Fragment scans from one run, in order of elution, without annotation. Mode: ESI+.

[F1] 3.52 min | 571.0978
303.0737/4 302.0775/12 301.0732/100 293.0138/16 279.0911/5

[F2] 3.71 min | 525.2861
525.3946/3 525.2891/100

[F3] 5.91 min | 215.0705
213.1096/18 212.1064/90 185.1155/13 184.1121/100 156.0794/6 121.0163/3 103.0064/6 84.9956/4

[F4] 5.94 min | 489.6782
489.6774/7 388.1074/8 370.0969/5 360.0755/3 343.1201/11 342.1176/100 342.0672/3 334.1102/6 333.1126/58 329.1036/5 328.1021/50 319.0975/23 316.0854/5 314.0866/30 305.0817/10 298.0759/3 276.0900/4 269.1002/8 268.0973/47 258.0811/3

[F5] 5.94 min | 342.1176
342.1169/7 334.0968/12 333.1082/6 328.1006/12 319.0951/6 316.0857/11 314.0858/13 305.0822/6 298.0768/9 294.1022/6 280.0667/9 276.0917/10 269.1012/16 268.0968/100 258.0810/7 240.0684/8 212.1083/9 184.1117/7 163.0282/5 145.0160/4 127.0069/11

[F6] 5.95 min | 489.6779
489.6768/6 388.1066/11 378.0870/3 370.0960/8 360.0749/3 344.1157/3 343.1192/14 342.1176/100 342.0646/4 334.1109/8 333.1123/57 329.1050/6 328.1021/65 319.0966/30 316.0848/7 315.0888/4 314.0865/42 305.0817/13 298.0757/6 294.1013/4 280.0644/4 276.0924/6 269.0998/12 268.0969/66 258.0801/5 240.0693/4

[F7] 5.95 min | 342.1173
342.1167/14 334.0946/7 333.1108/6 328.1019/11 319.0995/4 316.0812/19 314.0883/13 305.0832/7 298.0746/5 294.1049/7 291.1483/5 286.1075/6 280.0664/4 277.0912/5 276.0927/11 273.1386/22 270.1062/4 269.1005/17 268.0969/100 258.0762/6 255.1245/11 251.0754/9 242.1206/5 240.0689/8 233.0691/3 231.0850/4 212.1057/14 209.0331/4 184.1107/8 181.0382/19 163.0269/49 145.0174/35 127.0066/63 111.1176/6 102.9682/3 84.9592/4

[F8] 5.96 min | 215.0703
213.1102/7 212.1077/100 200.1101/5 196.1107/3 195.0606/3 190.1253/4 190.0864/10 190.0503/3 188.1035/6 185.1164/11 184.1121/83 168.0791/3 162.0911/15 129.1270/4 128.0615/4 121.0159/5 111.1175/13 103.0051/8 97.9911/4 84.9961/7 84.9610/5

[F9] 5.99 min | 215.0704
212.1050/54 200.1109/19 190.0862/51 184.1121/100 162.0903/75 151.9381/32 145.0175/28 131.9318/31 127.0101/23 111.1166/37 74.9316/35

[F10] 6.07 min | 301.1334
181.0382/15 163.0266/44 145.0171/63 139.0077/5 127.0069/100

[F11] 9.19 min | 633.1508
633.1495/100 631.3811/2 373.0979/3 361.0257/2 358.0654/1 357.0627/7 356.0713/4 355.0692/2 343.0087/2 301.0567/2 299.0612/3 285.0064/2 281.0502/2 266.9979/2 225.0596/4 224.0677/2 223.0654/5 181.0851/4 167.0549/2 149.0438/2 123.0398/2 80.9499/2

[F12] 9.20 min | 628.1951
625.3913/7 625.3101/11 430.0925/5 429.0923/12 373.0964/6 372.1011/10 371.0971/11 360.0262/15 359.0323/17 357.0643/10 356.0699/36 355.0698/100 341.0181/16 300.0661/11 299.0645/37 297.0800/9 287.0132/7 286.8176/5 286.0110/17 285.0102/24 281.0514/25 267.1247/6 266.9990/7 237.1449/5 225.0469/25 224.0660/5 223.0643/46 181.0809/6 171.0133/8 149.0431/8 137.0079/5 123.0411/11 73.0454/8

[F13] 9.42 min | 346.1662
346.1674/14 234.0438/8 208.0240/18 169.9916/4 168.9954/5 167.9930/100 166.9876/5 123.1173/12 109.0999/13 95.0854/6 81.0705/7

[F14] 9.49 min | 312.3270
312.3266/100 142.9468/3

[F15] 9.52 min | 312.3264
312.3266/100 130.1235/4

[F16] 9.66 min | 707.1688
707.1675/100 429.0880/2 373.0987/2 372.1084/2 361.0263/3 359.0700/2 359.0272/2 358.0692/2 357.0760/5 356.0724/2 355.0719/5 301.0619/2 299.0586/3 285.0127/2 269.0042/2 225.0591/3 223.0635/2 193.0836/2

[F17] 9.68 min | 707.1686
707.1700/100 705.4885/2 432.0829/1 431.0845/4 429.0927/2 373.1000/2 363.0204/1 361.0258/2 360.0265/1 358.0860/1 357.0670/6 356.0709/3 355.0670/3 343.0188/2 301.0610/3 300.0585/2 287.0065/2 285.0085/3 282.0470/2 281.0511/1 267.0007/3 224.0649/2 223.0592/2 195.0952/1 184.8929/3 167.0556/2 123.0404/1 80.9476/2 73.0485/3

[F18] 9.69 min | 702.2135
445.1165/12 430.0902/10 429.0870/48 373.0948/21 372.0930/8 371.0991/31 361.0355/13 360.0368/9 359.0322/33 358.0675/8 357.0675/32 356.0709/43 355.0698/100 342.0166/12 341.0143/24 300.0634/13 299.0617/69 297.0830/22 285.0116/47 284.8162/15 281.0499/25 268.9942/10 266.9997/21 251.1261/8 225.0496/24 223.0623/60 123.0440/13

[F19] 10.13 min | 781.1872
781.1865/100 743.4811/2 432.0836/2 431.0877/3 430.0843/2 429.0901/2 374.1060/2 373.0976/5 371.0980/4 361.0320/6 359.0314/4 358.0665/3 357.0684/9 356.0705/7 355.0732/10 342.0201/3 341.0241/2 301.0639/6 300.0584/2 299.0695/3 286.0047/2 285.0076/3 283.0503/2 282.0501/2 281.0470/3 269.0010/3 268.0015/2 251.1285/2 225.0435/2 223.0651/3

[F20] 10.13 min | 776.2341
503.1005/4 446.1196/4 445.1204/5 432.0826/5 431.0900/8 430.0869/8 429.0903/22 415.0330/7 373.0845/10 372.1014/13 371.1021/41 361.0273/9 360.0258/11 359.0315/26 358.0659/5 357.0699/26 356.0706/43 355.0712/100 342.0254/4 341.0188/22 300.0636/9 299.0609/38 298.0822/5 297.0829/7 287.0126/8 285.0108/17 281.0523/12 268.0002/5 267.0002/8 225.0424/9 224.0648/5 223.0639/33 207.0354/5 167.0548/7 149.0447/7 73.0472/8

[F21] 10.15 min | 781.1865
781.1874/100 431.0867/4 373.0962/5 372.1024/2 371.1033/3 362.0313/3 361.0257/4 360.0279/4 359.0289/6 358.0748/2 357.0695/13 356.0715/10 355.0713/16 343.0131/2 341.0186/3 301.0573/7 300.0634/4 299.0647/5 297.0781/3 287.0073/2 286.0153/3 285.0146/3 284.8136/2 283.0490/5 281.0498/6 237.1118/3 227.0458/3 225.0618/3 223.0652/7 181.0829/2 147.0679/3 73.0471/3

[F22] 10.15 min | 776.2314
503.1002/4 447.1158/4 445.1208/5 432.0884/4 431.0783/8 430.1008/4 429.0862/16 416.0335/5 374.0774/4 373.0924/10 372.1010/12 371.1004/35 361.0297/8 360.0292/5 359.0265/25 358.0721/4 357.0677/16 356.0735/22 355.0703/100 342.0259/4 341.0191/12 311.1358/5 301.0594/4 300.0591/6 299.0617/43 297.0842/11 285.0089/26 281.0499/19 267.0020/6 239.0895/5 225.0458/6 224.0634/5 223.0625/21 149.0453/12 147.0662/5 73.0458/7

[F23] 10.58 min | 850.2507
447.1248/3 446.1191/5 445.1180/11 431.0880/6 430.0876/8 429.0864/23 415.0338/5 373.0914/10 372.1027/11 371.1013/36 361.0269/9 360.0317/8 359.0285/29 358.0706/5 357.0684/24 356.0717/33 355.0688/100 342.0147/4 341.0188/17 301.0606/5 300.0635/10 299.0643/31 298.0819/4 297.0835/7 286.0131/3 285.0090/13 282.0547/6 281.0515/12 268.9898/3 266.9987/11 225.0446/7 223.0629/34 221.0831/5 167.0556/4 149.0453/6 147.0642/7

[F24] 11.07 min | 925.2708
923.0201/11 922.0120/47 789.9770/4 446.1188/6 445.1206/17 431.0852/9 430.0931/17 429.0878/26 415.0357/6 373.0915/12 372.1029/15 371.1011/48 361.0208/4 360.0299/16 359.0277/23 358.0692/6 357.0666/19 356.0702/39 355.0692/100 342.0169/4 341.0156/16 300.0616/7 299.0624/37 298.0835/5 297.0805/14 286.0119/4 285.0102/16 281.0534/16 266.9996/5 239.0933/6 224.0672/5 223.0639/20 221.0866/4 207.0311/4 167.0564/7 73.0470/6

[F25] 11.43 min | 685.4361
685.4354/100

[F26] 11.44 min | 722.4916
686.4387/32 685.4354/100 663.4506/9 608.3981/4 607.3899/12 552.3337/6 551.3290/13 496.2701/4 495.2658/12

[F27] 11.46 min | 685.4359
685.4360/100

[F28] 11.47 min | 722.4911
686.4393/29 685.4360/100 663.4520/7 608.3923/4 607.3923/10 552.3309/4 551.3303/13 496.2722/3 495.2674/12

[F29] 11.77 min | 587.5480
587.5449/100 585.4516/5 584.3746/5 267.1235/5 209.0808/7 197.0795/5 181.0824/9 123.0430/11 90.9773/5 80.9447/5

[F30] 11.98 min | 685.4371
685.4346/100 683.6206/7 683.4034/5 381.1516/4 367.1337/4 359.3293/4 271.1151/4 267.1537/4 251.1291/4 226.9535/7 197.0792/5 195.0986/5 181.0809/6 177.0909/4 137.0572/4 123.0401/6 103.0125/6

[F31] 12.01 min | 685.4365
685.4365/100 683.6260/7 683.3412/5 339.1367/4 313.1194/4 312.1469/4 255.1178/6 197.0748/7 177.0915/4 132.9859/5 80.9464/8

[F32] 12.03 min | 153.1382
153.1386/100 151.1241/6 136.0974/5 125.1055/10 123.0918/4 111.0906/11 96.0835/5

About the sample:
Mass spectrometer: maXis
Study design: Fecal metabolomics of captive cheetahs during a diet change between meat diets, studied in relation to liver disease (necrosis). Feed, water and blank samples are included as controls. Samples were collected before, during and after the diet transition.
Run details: method: C18 positive ESI maXis; run type: standard; material: standard mix
Study: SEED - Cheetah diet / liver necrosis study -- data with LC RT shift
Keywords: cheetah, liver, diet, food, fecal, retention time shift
